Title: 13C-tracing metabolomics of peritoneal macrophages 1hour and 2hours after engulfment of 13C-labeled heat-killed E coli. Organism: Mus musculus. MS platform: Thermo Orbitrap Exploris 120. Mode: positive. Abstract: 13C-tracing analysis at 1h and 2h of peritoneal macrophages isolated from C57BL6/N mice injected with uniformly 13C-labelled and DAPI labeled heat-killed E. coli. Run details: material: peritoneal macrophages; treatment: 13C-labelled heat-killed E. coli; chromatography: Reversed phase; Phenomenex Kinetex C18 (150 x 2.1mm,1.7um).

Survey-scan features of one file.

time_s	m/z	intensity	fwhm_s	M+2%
114	183.138	7.8e4	6	-
114	113.017	6.3e5	12	-
114	130.522	3.9e5	12	-
114	207.018	3.4e5	11	-
114	346.009	3.0e5	18	-
114	172.206	2.4e5	2	-
114	268.063	2.1e5	2	-
114	367.209	2.1e5	3	-
114	213.185	1.5e5	4	-
114	316.248	1.4e5	2	-
114	119.029	1.2e5	2	-
114	183.078	8.8e4	1	-
114	282.910	8.3e4	5	-
114	233.078	8.2e4	2	-
114	411.304	8.1e4	4	-
115	293.095	2.2e5	2	-
115	357.088	8.5e4	2	-
115	216.196	2.8e5	2	-
115	110.018	2.2e5	4	-
115	176.071	1.5e5	2	-
115	163.991	1.2e5	9	-
115	335.106	4.1e5	2	-
115	160.043	2.4e5	2	-
115	85.076	1.5e5	2	-
115	236.043	1.5e5	1	-
115	215.530	1.1e5	2	-
115	200.165	1.0e5	2	-
116	109.522	2.6e5	16	-
116	790.560	8.3e4	21	-
116	330.916	7.6e4	9	-
116	132.531	4.2e5	11	-
116	226.180	6.6e5	2	-
116	244.191	5.2e5	2	-
116	200.237	2.5e5	2	-
116	266.173	1.6e5	2	-
116	434.306	1.4e5	14	-
116	175.169	9.1e4	2	-
116	320.258	7.9e4	1	-
116	413.247	5.4e5	2	-
116	386.290	3.5e5	2	-
117	387.274	1.1e6	2	-
117	405.285	6.8e5	2	-
117	318.300	6.3e5	2	-
117	422.311	4.4e5	2	-
117	271.274	4.0e5	2	-
117	230.106	2.2e5	2	-
117	290.269	2.0e5	1	-
117	250.619	1.9e5	2	-
117	397.252	1.5e5	2	-
117	369.264	1.5e5	2	-
117	301.285	1.1e5	2	-
117	184.001	8.8e4	9	-
117	230.248	5.3e5	2	-
117	524.371	2.9e5	12	-
117	362.327	1.3e5	2	-
117	450.343	1.1e5	2	-
117	316.285	1.0e5	1	-
117	336.239	8.7e4	1	-
117	285.290	3.1e5	2	-
117	245.211	2.0e5	4	-
117	412.306	8.8e4	2	-
117	433.298	7.6e4	2	-
117	99.512	1.4e6	2	-
117	272.258	1.6e5	2	-
117	267.193	1.2e5	3	-
117	326.317	9.2e4	2	-
117	211.169	9.0e4	10	-
117	131.035	8.2e4	3	-
117	133.530	7.7e4	10	-
118	388.306	4.8e5	2	-
118	244.137	2.4e5	2	-
118	224.989	9.0e4	30	-
118	331.260	5.0e5	2	-
118	227.201	3.5e5	4	-
118	186.222	2.1e5	2	-
118	197.154	1.2e5	6	-
118	407.756	8.1e4	11	-
118	344.280	1.2e6	1	-
118	661.513	1.5e5	1	-
118	215.164	1.1e5	2	-
118	584.438	1.1e5	1	-
118	434.807	7.9e4	12	-
119	343.296	8.0e5	2	-
119	214.180	4.6e5	2	-
119	288.290	3.2e5	2	-
119	236.162	2.7e5	2	-
119	216.141	2.5e5	8	-
119	365.278	1.6e5	2	-
119	502.293	2.5e5	2	-
119	298.274	4.7e5	2	-
119	163.112	4.7e5	2	-
119	244.264	2.6e5	4	-
119	249.162	1.8e5	2	-
119	324.270	1.2e5	3	-
119	280.263	1.1e5	2	-
119	227.164	8.6e4	2	-
119	247.152	7.6e4	2	-
119	186.131	1.9e5	10	-
119	235.114	9.9e4	2	-
119	155.143	9.6e4	9	-
120	230.248	9.8e5	2	-
120	223.988	9.0e5	32	-
120	213.600	4.5e5	2	-
120	299.110	3.9e5	2	-
120	414.321	3.1e5	2	-
120	277.128	2.2e5	2	-
120	234.114	2.2e5	2	-
120	385.167	1.7e5	2	-
120	426.194	1.5e5	2	-
120	322.186	1.4e5	2	-
120	394.295	1.4e5	2	-
120	421.144	1.0e5	2	-
120	195.138	9.0e4	4	-
120	387.274	8.7e5	2	-
120	313.237	8.6e5	2	-
120	277.216	1.3e5	2	-
120	375.212	1.3e5	2	-
120	348.274	1.1e5	2	-
120	327.141	1.1e5	2	-
120	214.601	8.2e4	2	-
120	241.216	7.7e4	5	-
120	405.285	1.3e6	2	3
120	85.076	9.1e5	1	-
120	326.215	7.3e5	2	-
120	370.295	5.3e5	2	-
120	110.071	2.6e5	1	-
120	101.071	2.3e5	1	-
120	126.103	1.3e5	2	-
120	450.343	1.1e5	2	-
120	286.274	9.3e4	2	-
120	110.023	8.9e4	3	-
120	103.087	8.6e4	2	-
120	185.117	8.3e4	2	-
120	340.230	1.6e6	2	5
120	99.512	6.8e5	5	-
120	358.295	1.4e5	2	-
120	443.241	1.3e5	2	-
121	440.337	1.0e5	1	-
121	522.336	1.0e5	1	-
121	318.300	2.0e5	2	-
121	324.301	1.5e5	4	-
121	464.337	1.2e5	2	-
121	272.258	1.4e6	2	-
121	302.305	6.0e5	2	-
121	294.240	2.4e5	2	-
121	351.214	1.4e5	8	-
121	261.110	1.3e5	2	-
121	346.332	1.0e5	2	-
121	396.311	9.6e4	3	-
121	385.183	9.1e4	2	-
121	69.070	8.5e4	2	-
121	143.143	7.9e4	1	-
122	228.196	1.3e6	2	-
122	250.178	1.3e6	2	-
122	446.327	2.1e5	1	-
122	213.146	1.1e6	2	-
122	416.337	1.0e6	2	-
122	270.316	3.8e5	2	-
122	397.325	1.7e5	10	-
122	214.253	1.6e5	4	-
122	191.164	1.5e5	2	-
122	369.225	9.1e4	9	-
123	616.177	1.3e5	5	-
123	283.275	8.6e4	3	-
123	223.064	1.8e5	2	-
123	158.964	1.5e5	5	-
123	386.358	1.4e5	1	-
123	394.293	1.2e5	2	-
123	112.520	1.1e5	1	-
123	686.463	1.0e5	1	-
123	279.093	1.3e6	2	-
123	481.310	8.7e5	1	-
123	387.180	7.5e5	2	-
123	163.112	6.9e5	2	-
123	404.207	6.5e5	2	-
123	301.075	3.7e5	2	-
123	425.136	3.2e5	2	-
123	126.103	2.8e5	5	-
123	340.357	2.0e5	5	-
123	374.326	1.5e5	2	-
123	112.087	1.3e5	4	-
123	115.050	8.5e4	3	-
123	455.218	8.3e4	2	-
123	151.075	1.3e5	2	-
123	210.185	8.7e4	3	-
123	316.321	8.2e4	3	-
124	495.325	1.7e5	2	-
124	385.167	1.6e5	2	-
124	203.201	1.4e5	2	-
124	335.219	8.1e4	8	-
124	211.132	7.9e4	2	-
124	295.227	1.5e6	2	-
124	313.237	1.0e6	2	-
124	442.353	7.3e5	2	-
124	472.342	2.6e5	2	-
124	375.212	2.4e5	2	-
124	284.295	2.2e5	3	-
124	369.204	1.5e5	2	-
124	277.216	1.4e5	2	-
124	348.274	1.2e5	1	-
